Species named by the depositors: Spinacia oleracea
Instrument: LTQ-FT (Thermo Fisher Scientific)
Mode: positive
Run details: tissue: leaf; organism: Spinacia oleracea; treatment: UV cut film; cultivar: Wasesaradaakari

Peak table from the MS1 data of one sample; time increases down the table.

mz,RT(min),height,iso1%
921.361,34.62,1.1e4,-
368.553,34.62,8.1e3,-
839.372,34.65,1.4e4,42
1105.624,34.65,1.0e4,-
812.420,34.68,1.3e4,-
856.456,34.73,2.2e4,45
677.376,34.73,1.0e4,-
309.998,34.76,1.4e4,-
842.418,34.76,1.1e4,-
394.895,34.76,9.7e3,-
425.268,34.76,9.6e3,-
614.267,34.79,1.9e4,-
552.842,34.79,1.5e4,-
502.586,34.79,1.1e4,-
921.389,34.79,1.0e4,-
1105.658,34.79,9.7e3,-
350.117,34.82,2.9e4,-
394.890,34.82,1.2e4,-
614.249,34.87,1.2e4,-
691.034,34.93,1.9e4,-
394.886,34.93,1.2e4,-
336.290,34.96,2.6e4,-
309.998,34.96,1.7e4,-
810.854,34.96,9.6e3,-
541.282,34.99,2.8e4,-
469.354,35.02,2.8e4,-
236.184,35.02,2.4e4,-
614.233,35.02,2.1e4,-
394.869,35.02,1.6e4,-
789.727,35.02,1.6e4,-
502.556,35.02,1.2e4,-
1381.987,35.02,1.1e4,-
691.020,35.05,2.1e4,-
502.566,35.05,1.3e4,-
460.684,35.05,9.3e3,-
368.552,35.05,8.5e3,-
308.001,35.11,1.7e4,-
502.572,35.11,1.2e4,-
394.882,35.11,1.1e4,-
425.257,35.11,1.0e4,-
